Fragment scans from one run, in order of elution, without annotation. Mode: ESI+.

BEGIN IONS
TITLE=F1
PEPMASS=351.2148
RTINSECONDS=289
97.107 13
101.059 16
124.115 18
137.091 17
143.086 16
145.100 14
157.099 14
167.109 14
183.101 14
184.072 17
237.150 14
335.281 16
349.196 24
351.213 100
END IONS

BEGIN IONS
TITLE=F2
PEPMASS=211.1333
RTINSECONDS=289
80.050 27
83.086 28
95.048 30
99.080 27
111.045 25
135.121 37
153.088 25
163.073 26
165.051 24
175.148 30
180.083 25
183.083 27
193.088 24
211.131 100
END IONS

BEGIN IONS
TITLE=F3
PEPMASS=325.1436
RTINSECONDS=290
107.089 16
123.078 16
133.064 15
159.114 15
167.107 24
183.106 14
191.074 14
233.163 12
243.065 12
269.141 12
289.184 16
305.162 11
307.191 18
325.142 100
END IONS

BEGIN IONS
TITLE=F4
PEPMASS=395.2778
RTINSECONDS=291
125.098 43
133.098 42
189.129 45
193.161 68
209.152 54
221.155 54
235.172 51
295.229 42
359.259 82
361.232 45
377.269 100
378.270 74
393.222 70
395.284 67
END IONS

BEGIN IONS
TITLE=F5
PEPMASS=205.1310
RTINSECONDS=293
83.055 23
87.041 22
109.063 13
131.084 19
145.100 18
149.088 28
167.098 17
178.120 14
179.131 15
180.107 18
181.052 16
182.105 18
203.059 16
205.129 100
END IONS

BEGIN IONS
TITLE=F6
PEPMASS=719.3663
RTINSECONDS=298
105.069 28
133.088 28
183.103 25
184.073 37
211.131 22
305.081 24
371.192 25
391.207 22
419.229 40
668.342 50
668.829 27
679.362 24
716.309 26
719.367 100
END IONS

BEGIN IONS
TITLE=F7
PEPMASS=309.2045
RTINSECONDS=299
97.099 34
99.044 21
125.098 44
159.118 21
161.139 22
191.104 30
273.185 24
273.227 19
275.162 19
275.200 34
291.194 43
293.210 54
307.230 22
309.203 100
END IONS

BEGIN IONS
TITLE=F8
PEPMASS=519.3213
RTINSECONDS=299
107.088 18
109.068 17
125.095 16
153.090 27
183.101 15
245.137 17
303.185 15
359.240 13
373.224 18
387.235 18
501.301 14
517.284 35
517.308 36
519.327 100
END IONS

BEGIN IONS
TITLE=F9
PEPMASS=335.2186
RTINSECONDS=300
133.085 6
151.114 4
165.135 5
167.109 4
187.106 4
207.136 5
210.160 5
221.119 4
279.051 4
317.210 5
319.235 4
333.172 6
333.204 9
335.219 100
END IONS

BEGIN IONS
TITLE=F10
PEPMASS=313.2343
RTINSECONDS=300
85.065 10
121.099 10
123.082 15
125.098 21
127.112 14
174.127 11
185.138 11
202.103 12
237.181 12
243.170 10
295.189 13
297.251 9
311.192 13
313.235 100
END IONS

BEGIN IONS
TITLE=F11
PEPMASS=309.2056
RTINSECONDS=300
99.042 81
109.099 71
145.101 65
148.123 67
151.074 97
183.123 85
190.135 66
193.122 66
227.149 76
233.187 82
290.222 70
291.193 73
291.254 86
307.187 100
END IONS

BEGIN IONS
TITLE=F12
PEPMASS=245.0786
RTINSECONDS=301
79.057 12
143.031 11
172.097 12
181.125 11
183.096 14
184.072 11
202.103 10
203.096 11
209.152 14
213.041 13
214.116 10
227.125 19
229.131 13
245.080 100
END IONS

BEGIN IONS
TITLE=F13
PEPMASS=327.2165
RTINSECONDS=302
125.094 15
139.110 21
177.167 19
191.154 14
193.119 15
209.154 16
275.203 12
285.283 15
293.208 14
309.203 22
309.246 16
311.172 19
325.204 14
327.214 100
END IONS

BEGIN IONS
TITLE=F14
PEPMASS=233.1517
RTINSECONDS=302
87.043 17
123.076 10
133.102 10
154.056 11
163.090 10
165.074 9
172.096 37
172.120 15
174.106 24
201.124 11
206.088 11
210.108 15
225.100 11
233.152 100
END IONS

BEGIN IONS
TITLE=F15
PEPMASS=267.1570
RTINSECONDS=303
85.103 10
109.106 9
151.117 9
154.091 9
155.154 9
180.035 9
182.094 9
186.116 12
204.177 10
209.122 9
224.121 9
233.193 9
249.143 26
267.157 100
END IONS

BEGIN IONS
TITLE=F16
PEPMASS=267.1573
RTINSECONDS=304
95.085 13
139.075 9
147.118 10
181.092 10
185.101 9
205.124 9
206.119 9
209.130 10
216.113 9
233.150 9
249.148 13
249.182 11
251.170 12
267.157 100
END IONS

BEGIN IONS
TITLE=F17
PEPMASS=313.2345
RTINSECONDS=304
87.048 8
109.102 11
125.095 12
137.095 8
141.090 8
163.113 12
275.196 14
276.203 14
277.180 9
277.214 14
278.223 10
279.193 9
295.225 16
313.235 100
END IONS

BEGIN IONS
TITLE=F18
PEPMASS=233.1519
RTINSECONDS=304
87.042 29
89.038 25
138.077 19
139.114 24
141.095 21
157.088 34
159.086 22
171.139 19
172.096 46
174.075 21
191.104 27
222.084 20
229.016 21
233.149 100
END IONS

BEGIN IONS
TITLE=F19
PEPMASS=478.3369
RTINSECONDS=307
99.043 14
102.053 11
109.063 13
135.123 16
165.127 14
187.108 17
193.158 13
203.142 11
298.270 11
316.284 49
459.283 11
461.324 14
476.270 26
478.337 100
END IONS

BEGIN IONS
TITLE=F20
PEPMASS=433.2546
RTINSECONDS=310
111.045 7
112.089 7
123.047 7
179.105 9
223.095 7
229.145 9
245.138 7
291.151 7
339.180 6
413.230 6
415.238 8
431.239 12
431.282 9
433.255 100
END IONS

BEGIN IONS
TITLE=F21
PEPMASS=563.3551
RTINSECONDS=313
123.047 10
161.093 8
265.150 14
307.144 8
319.187 10
345.199 8
383.294 17
393.224 8
402.354 14
403.243 8
447.269 13
560.331 9
561.341 39
563.355 100
END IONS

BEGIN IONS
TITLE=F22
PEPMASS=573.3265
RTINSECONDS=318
123.082 40
160.123 38
171.101 43
199.132 38
227.128 54
243.124 50
249.151 46
265.180 50
385.223 72
413.218 100
414.221 49
555.321 92
556.315 64
559.349 39
END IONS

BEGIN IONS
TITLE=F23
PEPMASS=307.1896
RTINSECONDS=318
107.049 44
113.095 61
121.067 36
125.058 36
133.088 46
169.101 51
178.098 40
209.156 46
251.092 59
251.199 36
277.114 37
291.253 91
305.211 64
307.193 100
END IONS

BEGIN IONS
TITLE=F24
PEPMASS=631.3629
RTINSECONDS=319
153.093 60
171.104 46
209.116 51
227.129 100
245.136 63
387.236 80
407.239 77
443.264 48
453.245 53
595.345 85
596.351 67
613.356 63
614.350 92
631.361 66
END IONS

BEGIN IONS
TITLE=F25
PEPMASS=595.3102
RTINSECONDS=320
117.089 17
125.095 15
173.113 16
185.095 16
209.079 25
293.141 17
351.183 22
409.218 17
575.317 15
592.273 15
592.320 27
592.396 21
593.331 44
595.312 100
END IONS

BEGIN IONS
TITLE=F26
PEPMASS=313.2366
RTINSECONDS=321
93.071 15
95.085 16
107.049 18
141.126 21
151.112 28
227.065 13
231.057 13
241.194 15
277.214 26
281.821 13
296.222 14
305.153 14
311.218 17
313.234 100
END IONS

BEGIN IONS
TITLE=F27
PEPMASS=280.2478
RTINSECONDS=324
89.060 13
133.085 9
149.023 13
151.096 26
195.138 5
201.183 5
210.039 5
263.222 100
264.227 16
END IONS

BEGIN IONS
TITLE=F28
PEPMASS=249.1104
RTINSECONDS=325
81.071 12
123.122 12
124.090 11
127.050 11
158.037 11
167.075 10
169.098 11
170.057 22
187.078 12
194.112 11
203.040 10
203.178 12
238.165 13
249.112 100
END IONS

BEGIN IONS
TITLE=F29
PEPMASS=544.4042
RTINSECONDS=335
93.069 23
125.096 29
133.084 28
137.093 29
141.095 31
143.110 41
147.114 23
177.108 25
201.187 33
205.152 26
209.110 30
490.322 27
527.379 41
544.404 100
END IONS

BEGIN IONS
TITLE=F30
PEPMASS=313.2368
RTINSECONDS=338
97.103 28
99.080 35
109.104 37
119.088 31
125.098 35
137.136 36
195.138 32
277.214 36
279.235 33
293.209 56
294.212 44
295.224 42
296.229 55
313.234 100
END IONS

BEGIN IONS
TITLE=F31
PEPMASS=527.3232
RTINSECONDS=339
151.109 51
155.107 83
177.114 57
187.154 54
189.127 54
209.153 87
275.191 47
471.352 65
489.352 51
491.372 55
507.286 61
509.361 100
525.380 61
527.324 92
END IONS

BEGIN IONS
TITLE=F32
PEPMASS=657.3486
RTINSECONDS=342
119.087 34
153.090 34
171.101 65
189.106 45
227.128 100
228.133 43
397.219 37
415.234 88
451.233 29
469.240 50
621.329 36
623.343 48
639.330 43
654.360 32
END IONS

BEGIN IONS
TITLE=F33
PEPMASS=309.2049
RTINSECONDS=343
135.082 43
139.114 43
163.072 83
173.135 42
191.110 39
195.119 41
207.067 47
222.085 100
275.202 36
291.192 62
291.258 45
293.159 44
293.208 57
309.202 65
END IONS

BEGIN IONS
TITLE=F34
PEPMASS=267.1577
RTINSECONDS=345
95.086 17
99.043 8
107.090 8
109.099 12
114.102 8
141.128 11
149.099 8
161.131 8
185.117 8
205.167 8
225.146 8
251.197 9
260.142 9
267.157 100
END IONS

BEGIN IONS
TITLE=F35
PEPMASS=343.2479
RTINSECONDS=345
95.102 38
105.071 33
123.115 75
126.107 31
147.122 36
149.096 31
155.111 35
157.087 34
157.105 48
183.105 36
308.293 47
325.268 32
341.265 34
343.252 100
END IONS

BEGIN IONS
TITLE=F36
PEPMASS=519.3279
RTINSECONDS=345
143.103 14
173.139 16
201.093 15
261.181 15
277.182 16
281.248 16
295.230 15
325.227 16
473.339 14
501.320 15
503.338 28
517.312 85
517.360 15
519.330 100
END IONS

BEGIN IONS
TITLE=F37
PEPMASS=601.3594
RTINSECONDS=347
97.101 59
143.106 49
171.103 62
227.127 100
369.227 47
387.236 66
395.242 51
411.233 80
415.234 79
441.251 50
565.325 80
567.312 47
583.347 88
601.368 57
END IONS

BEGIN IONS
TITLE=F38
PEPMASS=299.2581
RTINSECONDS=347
97.102 35
136.115 43
153.125 42
164.108 42
179.142 34
182.116 62
183.139 35
184.131 40
211.167 41
253.249 45
256.194 36
257.248 53
281.246 72
299.254 100
END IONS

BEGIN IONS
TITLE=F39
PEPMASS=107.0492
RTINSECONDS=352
106.041 3
106.070 6
107.050 100
107.087 11
107.135 2
END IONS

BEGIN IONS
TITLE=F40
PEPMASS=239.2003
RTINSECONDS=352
85.105 40
107.088 41
109.101 84
111.116 45
115.108 43
133.100 67
137.065 41
149.051 41
151.114 63
203.108 40
203.180 76
210.146 40
221.191 100
223.133 62
END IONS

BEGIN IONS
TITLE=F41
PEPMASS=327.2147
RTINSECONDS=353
83.095 24
91.059 27
126.136 22
150.097 22
156.114 23
167.072 36
228.184 25
275.202 36
285.276 40
290.186 34
291.202 46
311.232 22
325.217 25
327.215 100
END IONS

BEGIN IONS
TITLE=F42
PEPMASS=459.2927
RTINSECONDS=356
97.064 9
125.094 7
136.075 5
143.105 5
181.159 6
194.131 6
267.181 5
423.332 6
439.319 6
441.255 8
443.267 6
457.255 6
457.331 8
459.292 100
END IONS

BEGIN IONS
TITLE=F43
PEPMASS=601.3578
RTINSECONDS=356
93.067 18
135.121 22
171.102 19
227.130 100
227.163 22
228.139 20
397.220 25
401.213 19
413.252 75
414.251 31
415.231 47
583.351 58
585.327 21
599.351 19
END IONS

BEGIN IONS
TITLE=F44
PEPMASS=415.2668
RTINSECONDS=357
109.100 9
148.123 7
153.122 7
159.119 7
166.097 7
227.162 13
255.204 7
281.201 8
358.237 9
377.273 9
380.359 9
397.268 7
413.274 8
415.267 100
END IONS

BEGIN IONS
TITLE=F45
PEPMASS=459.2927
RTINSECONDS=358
95.084 8
135.080 6
135.119 6
159.129 8
163.154 6
201.162 8
209.098 7
259.202 6
263.174 6
367.268 6
379.212 6
442.325 8
457.289 10
459.292 100
END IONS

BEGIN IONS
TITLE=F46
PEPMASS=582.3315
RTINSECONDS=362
89.058 11
133.085 33
165.093 16
209.117 13
239.238 18
247.205 17
291.231 32
315.183 19
359.207 36
441.322 12
485.348 46
486.349 20
502.374 100
503.379 43
END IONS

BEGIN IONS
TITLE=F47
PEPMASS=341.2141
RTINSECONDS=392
91.053 26
92.059 11
114.057 9
171.010 13
183.137 9
195.052 12
199.045 15
245.223 14
277.213 12
280.265 11
301.149 9
321.242 10
339.294 16
341.215 100
END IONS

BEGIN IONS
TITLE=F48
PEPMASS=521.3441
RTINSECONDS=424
89.059 5
133.107 4
181.092 5
221.130 5
243.126 6
277.211 5
279.223 5
321.250 6
404.314 4
421.220 5
480.317 5
487.351 6
519.364 7
521.344 100
END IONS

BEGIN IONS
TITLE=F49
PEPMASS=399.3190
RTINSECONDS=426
97.104 60
119.091 59
123.118 81
147.121 57
177.133 58
191.182 100
192.153 60
193.160 65
195.138 69
199.085 56
382.290 54
383.348 53
397.291 53
397.309 45
END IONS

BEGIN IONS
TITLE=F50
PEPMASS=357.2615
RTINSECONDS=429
107.086 9
109.068 9
123.119 9
126.098 9
139.149 9
142.134 9
165.166 9
204.120 9
245.230 9
281.250 9
333.724 8
340.272 9
355.283 11
357.262 100
END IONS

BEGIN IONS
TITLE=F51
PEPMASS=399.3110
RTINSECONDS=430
109.101 12
123.116 8
137.139 7
153.061 7
158.087 7
185.117 7
202.131 8
205.192 7
214.086 7
247.245 8
273.289 9
343.267 7
363.341 12
399.307 100
END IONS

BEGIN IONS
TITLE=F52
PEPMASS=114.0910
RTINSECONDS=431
79.053 7
114.091 100
END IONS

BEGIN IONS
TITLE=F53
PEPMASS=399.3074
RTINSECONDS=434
183.134 10
199.070 11
203.175 9
229.166 10
241.011 9
252.187 11
299.166 12
366.209 9
379.346 10
380.322 13
382.285 10
397.325 11
397.347 24
399.310 100
END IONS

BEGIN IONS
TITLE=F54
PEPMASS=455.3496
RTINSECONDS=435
81.067 12
107.087 14
190.164 11
205.127 11
207.173 10
229.156 18
245.189 10
247.170 12
435.308 13
437.342 21
438.337 14
439.359 19
453.328 13
455.348 100
END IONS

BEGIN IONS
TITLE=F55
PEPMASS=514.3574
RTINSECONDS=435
162.107 39
186.125 65
206.123 32
211.138 34
227.127 39
273.183 55
325.140 46
360.210 39
447.292 38
457.313 36
460.362 34
477.330 34
496.256 36
514.355 100
END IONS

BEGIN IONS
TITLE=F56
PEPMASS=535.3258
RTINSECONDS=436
129.074 9
131.087 9
161.097 9
217.128 10
267.152 10
305.191 12
339.257 9
363.218 11
367.310 10
516.383 11
532.379 34
533.359 40
533.385 25
535.325 100
END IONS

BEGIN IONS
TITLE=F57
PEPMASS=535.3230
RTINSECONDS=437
117.090 11
133.087 8
159.083 9
177.168 8
255.233 8
410.203 8
495.294 8
516.329 10
519.362 9
520.386 10
532.388 23
533.372 22
533.691 8
535.322 100
END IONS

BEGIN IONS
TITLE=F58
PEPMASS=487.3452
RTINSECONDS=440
165.089 29
193.125 36
201.129 29
201.164 46
249.154 54
259.180 28
381.312 29
382.311 30
391.339 28
423.315 27
439.315 28
469.331 100
470.336 79
485.329 44
END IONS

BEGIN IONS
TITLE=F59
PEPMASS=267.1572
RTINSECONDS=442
81.072 6
107.088 7
109.062 6
131.085 6
137.095 6
172.104 9
183.180 6
186.113 10
195.085 6
206.122 6
207.142 6
233.220 7
236.150 6
267.157 100
END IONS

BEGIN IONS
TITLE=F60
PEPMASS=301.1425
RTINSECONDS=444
97.099 20
123.118 25
138.105 25
147.121 17
177.160 19
229.158 17
253.253 29
257.225 19
258.257 19
281.247 54
282.251 33
285.222 16
299.240 20
301.145 100
END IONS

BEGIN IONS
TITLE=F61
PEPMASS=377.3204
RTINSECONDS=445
97.101 38
135.966 39
157.103 37
159.119 35
167.072 48
181.114 37
187.072 35
195.117 55
200.169 38
236.147 38
315.276 36
351.213 40
375.258 36
377.324 100
END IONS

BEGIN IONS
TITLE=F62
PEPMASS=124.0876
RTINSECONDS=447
83.050 11
124.087 100
END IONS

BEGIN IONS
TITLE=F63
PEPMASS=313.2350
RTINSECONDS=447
85.025 6
85.098 6
109.099 10
126.045 7
137.016 6
149.136 5
165.158 6
171.108 6
201.163 6
219.169 5
238.223 5
255.225 8
297.273 7
313.236 100
END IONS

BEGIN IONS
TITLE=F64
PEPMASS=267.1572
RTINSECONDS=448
91.059 8
109.104 10
153.159 8
166.095 10
172.103 10
181.082 8
186.112 19
197.101 9
207.102 8
232.153 8
240.123 8
248.159 9
249.154 9
267.157 100
END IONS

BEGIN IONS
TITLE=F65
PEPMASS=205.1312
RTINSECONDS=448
87.046 13
101.058 13
139.111 15
148.094 12
149.025 29
149.097 12
161.139 15
182.978 10
187.099 12
188.115 14
195.127 17
196.133 14
201.036 12
205.131 100
END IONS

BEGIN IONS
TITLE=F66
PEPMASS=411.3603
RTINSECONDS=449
95.085 23
119.088 18
130.090 17
135.126 17
145.105 16
157.097 19
187.150 23
195.078 19
211.144 21
235.176 18
267.203 16
393.348 25
395.311 21
411.359 100
END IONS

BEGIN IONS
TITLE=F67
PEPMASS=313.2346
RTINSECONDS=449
120.053 9
125.095 9
129.105 9
131.094 10
169.103 9
183.131 9
195.088 9
219.110 10
271.262 9
271.311 9
284.129 9
288.694 10
311.289 9
313.235 100
END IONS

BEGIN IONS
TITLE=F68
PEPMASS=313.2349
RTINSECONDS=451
95.050 9
97.105 8
107.088 7
115.046 7
125.092 7
210.154 6
258.978 6
273.230 7
275.192 6
293.211 6
294.201 6
295.254 6
311.264 7
313.235 100
END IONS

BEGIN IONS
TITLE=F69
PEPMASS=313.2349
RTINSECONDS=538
109.103 4
145.100 3
154.024 3
159.131 3
160.123 4
171.113 4
179.107 4
201.135 3
226.792 3
240.197 4
254.088 3
276.219 4
311.257 3
313.237 100
END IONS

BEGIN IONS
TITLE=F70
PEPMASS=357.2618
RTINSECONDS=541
85.102 3
128.107 3
162.115 3
177.089 3
189.134 2
253.290 3
259.203 2
299.241 3
300.201 3
315.216 2
317.164 2
355.286 13
355.383 2
357.262 100
END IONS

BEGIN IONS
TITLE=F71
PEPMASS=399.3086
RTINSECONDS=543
81.069 5
93.069 4
129.058 5
163.149 5
175.150 5
197.134 4
201.084 5
225.080 5
230.197 6
261.133 5
325.205 5
397.351 5
397.378 5
399.308 100
END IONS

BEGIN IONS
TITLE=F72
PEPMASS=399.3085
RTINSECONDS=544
107.084 9
109.103 5
111.118 7
135.119 5
147.113 6
175.007 5
175.152 6
191.179 6
199.073 5
339.315 7
383.265 4
397.343 5
397.380 9
399.311 100
END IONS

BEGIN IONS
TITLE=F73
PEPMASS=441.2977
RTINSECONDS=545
83.086 17
95.088 20
135.119 16
137.135 16
139.079 23
143.107 16
166.126 19
229.200 17
273.145 16
281.098 17
315.156 18
438.507 19
439.370 44
441.302 100
END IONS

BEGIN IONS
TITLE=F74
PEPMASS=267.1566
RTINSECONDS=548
101.058 9
101.075 6
121.033 7
149.020 5
172.098 21
182.124 7
186.112 33
187.122 7
190.141 8
194.072 5
207.133 6
250.173 6
265.154 5
267.158 100
END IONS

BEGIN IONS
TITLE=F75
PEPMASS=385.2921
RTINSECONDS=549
89.063 11
148.036 9
191.184 10
207.139 11
251.127 9
302.081 9
325.187 9
347.194 10
349.260 8
367.245 9
375.782 10
383.273 9
383.318 11
385.292 100
END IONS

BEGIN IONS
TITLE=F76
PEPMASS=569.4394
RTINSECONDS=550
183.098 5
191.066 3
234.193 4
255.160 5
295.192 4
313.196 11
383.325 5
475.257 3
554.625 4
566.376 4
566.696 4
567.433 6
567.453 9
569.439 100
END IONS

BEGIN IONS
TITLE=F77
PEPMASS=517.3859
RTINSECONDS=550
145.124 12
233.117 42
235.131 29
247.233 12
250.227 12
319.295 12
333.188 12
362.730 12
377.226 14
467.329 12
515.359 13
515.404 14
515.858 38
517.384 100
END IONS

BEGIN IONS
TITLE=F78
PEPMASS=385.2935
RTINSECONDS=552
80.945 7
109.108 15
147.080 10
179.039 8
183.137 8
219.061 13
278.096 7
339.334 10
367.330 8
368.294 9
383.264 23
383.332 21
383.441 9
385.291 100
END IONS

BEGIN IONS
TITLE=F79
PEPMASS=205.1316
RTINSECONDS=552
101.059 20
142.030 21
149.027 22
162.102 22
163.970 36
164.080 25
164.126 26
168.097 24
169.093 16
178.118 17
188.083 30
189.005 19
189.076 26
205.131 100
END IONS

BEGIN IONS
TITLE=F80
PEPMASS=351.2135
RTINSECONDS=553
109.099 13
112.087 16
133.084 17
141.171 17
195.130 15
201.160 13
224.151 12
334.260 21
334.306 15
335.179 14
335.281 24
336.284 21
349.194 41
351.213 100
END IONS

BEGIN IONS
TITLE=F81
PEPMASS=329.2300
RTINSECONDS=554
98.101 14
156.111 12
157.091 15
186.108 11
209.118 10
228.151 15
233.160 11
240.274 15
287.965 12
295.189 12
310.206 10
311.225 13
327.224 12
329.232 100
END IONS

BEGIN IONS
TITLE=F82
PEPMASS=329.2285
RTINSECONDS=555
149.081 10
163.113 11
199.172 10
204.132 9
212.171 10
243.074 14
258.109 12
265.031 10
273.096 9
293.215 11
307.206 11
327.252 16
327.385 11
329.229 100
END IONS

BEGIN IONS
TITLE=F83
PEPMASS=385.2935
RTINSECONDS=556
149.134 9
188.110 7
230.110 10
232.204 8
247.070 7
249.137 7
276.094 9
276.847 7
323.132 7
335.182 7
349.215 8
383.197 7
383.309 7
385.294 100
END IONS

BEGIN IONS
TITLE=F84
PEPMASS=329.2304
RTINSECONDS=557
90.974 17
143.981 16
163.116 15
173.093 16
187.148 19
229.085 15
250.236 18
263.900 16
278.155 18
289.134 26
293.150 19
311.219 20
327.381 18
329.229 100
END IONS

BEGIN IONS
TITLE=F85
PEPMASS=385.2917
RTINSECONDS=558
113.055 8
156.134 6
213.189 7
240.092 7
241.243 6
301.221 7
325.173 7
338.338 8
367.295 7
369.225 9
383.221 12
383.278 9
383.310 17
385.292 100
END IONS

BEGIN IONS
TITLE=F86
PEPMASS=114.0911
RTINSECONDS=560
96.041 3
114.090 100
END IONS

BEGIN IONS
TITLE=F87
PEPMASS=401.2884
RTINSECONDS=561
101.099 4
145.002 4
153.167 5
165.072 5
168.148 4
177.115 4
199.079 6
221.036 4
335.175 4
381.353 4
392.289 4
399.210 5
399.308 72
401.288 100
END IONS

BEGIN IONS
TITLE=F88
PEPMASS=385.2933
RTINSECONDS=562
210.155 8
219.110 9
229.155 7
248.062 9
260.048 7
270.206 6
325.209 9
341.296 6
383.171 8
383.203 7
383.279 15
383.307 23
383.417 9
385.296 100
END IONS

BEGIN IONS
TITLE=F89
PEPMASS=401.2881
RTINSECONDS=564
151.112 4
154.123 4
171.147 6
399.308 100
401.289 71
END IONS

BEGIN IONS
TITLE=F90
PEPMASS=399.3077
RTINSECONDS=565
172.100 5
184.887 5
201.073 4
246.071 4
271.148 4
284.260 4
313.149 6
344.417 5
359.189 6
381.690 6
397.294 6
397.354 4
397.396 4
399.309 100
END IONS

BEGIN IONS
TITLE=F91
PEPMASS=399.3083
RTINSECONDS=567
101.093 3
135.094 3
155.183 4
203.037 3
267.149 3
269.138 4
299.168 3
308.252 3
347.212 3
365.248 4
380.320 4
397.325 3
397.379 4
399.309 100
END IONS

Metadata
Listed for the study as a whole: Homo sapiens, environmental samples
Mass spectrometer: maXis
Study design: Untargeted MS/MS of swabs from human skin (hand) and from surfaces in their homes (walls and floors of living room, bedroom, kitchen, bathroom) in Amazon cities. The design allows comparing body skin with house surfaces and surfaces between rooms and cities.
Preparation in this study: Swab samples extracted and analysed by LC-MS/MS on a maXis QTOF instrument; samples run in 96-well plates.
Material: house wall surface
Study: Amazon skin and environmental samples
Tags: Amazon, skin, environment
